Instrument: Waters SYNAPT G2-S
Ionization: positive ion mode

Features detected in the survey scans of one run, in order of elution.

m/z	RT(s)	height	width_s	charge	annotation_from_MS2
689.043	601	1.1e5	13	-
688.966	601	1.1e5	13	-
746.630	601	1.0e5	13	-
814.414	601	9.3e4	13	-
688.889	601	7.7e4	13	-
746.714	601	7.1e4	13	-
769.054	601	6.8e4	13	-
814.506	601	6.1e4	13	-
769.327	601	5.6e4	26	-
769.418	601	5.1e4	22	-
686.371	601	4.6e4	13	-
764.942	601	3.6e4	17	-
765.085	601	2.8e4	22	-
845.760	601	2.8e4	22	-
768.869	601	1.8e4	36	-
828.690	601	1.6e4	17	-
765.374	601	1.2e4	36	-
803.863	601	9.9e3	18	-
848.631	606	2.7e4	14	-
848.402	606	2.0e4	22	-
788.089	606	1.9e4	27	-
848.553	606	1.5e4	23	-
788.374	606	1.2e4	40	-
835.409	610	4.8e4	27	-
835.520	610	4.3e4	14	-
840.413	610	9.5e3	40	-
596.296	624	5.3e4	16	-
618.279	624	2.8e4	13	-
814.403	624	1.7e4	25	-
848.368	624	1.1e4	16	-
848.495	624	8.6e3	13	-
480.275	631	5.6e5	16	-
462.265	631	3.9e5	13	1
538.278	631	2.2e5	16	-
337.251	631	6.3e4	13	-
496.270	636	1.9e5	14	-	C26H42NO6S+
478.259	636	9.7e4	18	1
460.249	636	5.0e4	18	1
822.679	640	1.5e4	13	-
462.265	654	5.6e6	13	1
480.275	654	9.6e5	13	1
337.251	654	7.9e5	13	-
538.278	654	5.6e5	13	1
520.267	654	1.5e5	13	-
126.022	654	3.7e4	21	-
560.259	658	1.1e5	18	1
673.225	658	2.6e4	34	1	C25H41N2O19+
366.137	661	8.3e3	30	-
511.300	667	3.1e4	14	-
671.336	667	1.9e4	14	-
453.297	667	1.0e4	34	-
489.317	670	1.6e4	21	-
475.336	670	1.4e4	39	-
542.248	670	1.3e4	35	-
355.262	675	6.4e5	12	-
431.274	675	4.8e5	25	-
373.272	675	2.5e5	25	-
353.246	675	5.4e4	18	-
429.259	675	4.0e4	18	-
159.117	675	2.2e4	30	-
371.257	675	1.9e4	23	-
173.132	675	9.1e3	43	-
161.132	675	8.3e3	42	-
391.207	679	1.2e4	18	-
441.149	679	1.1e4	18	-
487.301	679	1.0e4	25	-
301.215	684	4.3e4	16	-
473.321	684	2.5e4	16	-
486.262	684	1.2e4	30	-
439.317	688	1.9e4	18	-
457.328	688	1.4e4	18	-
417.334	688	1.1e4	26	-
425.302	688	1.1e4	16	-
464.281	692	7.0e5	16	1
240.232	692	3.5e5	12	-
522.283	692	1.1e5	16	1
544.265	692	7.3e4	21	1
355.262	692	3.7e4	16	-
482.291	692	3.6e4	16	-
504.272	692	2.9e4	34	-
538.251	692	2.6e4	18	-
339.267	692	2.1e4	12	-
399.324	692	1.2e4	16	-
357.277	697	7.4e4	17	-
413.303	697	1.3e4	30	-
558.313	697	8.7e3	14	-
425.154	700	5.7e4	14	-
105.070	700	2.5e4	17	-
840.059	705	2.0e4	14	-
839.456	709	5.3e4	17	-
839.656	709	4.5e4	17	-
839.255	709	4.4e4	17	1
389.192	709	4.1e4	12	-
839.858	709	3.4e4	17	-
839.056	709	1.8e4	17	-
359.218	714	4.3e4	16	1
395.329	714	2.9e4	12	-
413.340	714	1.9e4	12	-
505.271	714	1.2e4	25	-
471.343	714	1.2e4	25	-
445.292	714	1.2e4	16	-
606.314	714	1.1e4	21	-
339.288	714	1.0e4	44	1
534.316	714	9.3e3	30	-
615.349	714	9.1e3	30	1
441.338	718	7.1e4	30	-
475.137	718	3.3e4	39	1
584.327	718	1.1e4	39	1
536.331	718	1.1e4	21	-
475.280	718	1.1e4	25	-
212.970	718	1.1e4	44	-
377.318	718	9.9e3	17	-
279.092	718	8.4e3	72	1
119.086	721	1.5e5	16	-
316.320	721	2.8e4	16	-
466.302	721	1.9e4	21	-
337.234	721	1.9e4	16	-
655.341	721	1.1e4	35	1
133.065	721	1.0e4	21	-
613.334	721	8.4e3	34	-
268.263	726	5.6e5	17	-
341.304	726	3.6e4	51	-
662.326	726	3.1e4	17	-
397.161	726	1.1e4	44	1
828.547	726	8.3e3	42	-
385.233	730	1.3e5	17	-
327.230	730	3.3e4	26	-
583.321	730	2.0e4	46	-
802.531	730	2.0e4	42	1
361.233	730	2.0e4	22	-
526.311	730	1.5e4	39	1
383.218	730	9.9e3	30	-
500.275	735	9.8e5	26	-	LPE 20:5, C25H42NO7P [M+H]+
518.322	735	5.7e5	17	1
564.303	735	3.7e5	22	1
490.288	735	1.2e5	17	-
540.303	735	1.2e5	17	-
399.327	735	1.7e4	17	-
614.330	735	1.5e4	17	-
481.230	735	1.4e4	17	-
463.303	735	1.1e4	25	-
285.220	735	9.1e3	22	-
567.323	739	3.3e4	17	-
506.322	739	1.4e4	17	-
397.308	739	1.1e4	39	-
516.304	744	7.7e5	16	-
664.343	744	1.3e5	25	-
457.231	744	8.9e4	25	-
533.281	744	2.9e4	12	1
361.273	748	4.1e5	18	-
502.291	748	3.6e5	18	-
524.273	748	8.5e4	21	1
478.291	748	6.5e4	26	-
538.348	748	9.9e3	21	-
666.351	748	9.8e3	30	-
203.179	748	8.6e3	25	-
569.341	751	4.6e6	13	1
526.291	751	2.7e6	13	1	LPE 22:6, C27H44NO7P [M+H]+
385.272	751	2.5e5	13	1
520.339	756	8.6e6	18	1	LPC 18:2, C26H50NO7P [M+H]+
544.337	756	2.3e6	18	1	LPC 20:4, C28H50NO7P [M+H]+
502.327	756	6.8e5	18	-
542.319	756	3.7e5	14	1
104.107	756	2.5e5	18	-
526.326	756	7.1e4	18	1
483.246	756	7.0e4	21	-
704.512	756	3.3e4	14	-
548.294	756	1.2e4	56	-
547.347	756	1.0e4	23	-
572.435	760	3.8e5	17	1
616.460	760	2.1e5	17	-
566.319	760	1.6e5	14	1	C28H50NNaO7P+
660.486	760	9.1e4	14	1
279.231	760	3.0e4	21	-
284.330	760	2.6e4	17	-
544.263	760	1.2e4	17	-
184.073	765	2.2e6	17	1	C5H15NO4P+
518.319	765	6.4e5	21	1
313.273	765	1.4e5	26	-
599.436	765	5.4e4	17	1
125.000	765	5.4e4	17	-
508.337	765	4.1e4	17	-
568.335	769	7.4e5	17	1
642.358	769	7.3e4	17	-
385.272	769	5.7e4	35	-
504.305	769	4.8e4	21	1
496.339	774	8.9e6	21	1	LPC 16:0, C24H50NO7P [M+H]+
478.327	774	1.1e6	21	1
104.107	774	3.0e5	21	1
339.288	778	1.5e5	12	1
502.288	778	1.0e5	12	1
534.293	778	9.6e4	30	-
459.246	778	6.7e4	21	1
601.274	778	9.6e3	17	-
522.354	781	9.0e6	16	1	LPC 18:1, C26H52NO7P [M+H]+
504.342	781	7.2e5	12	1
544.335	781	4.1e5	16	1
485.261	781	6.1e4	16	-
560.308	781	5.4e4	17	1
482.358	786	6.3e5	17	-	C24H53NO6P+
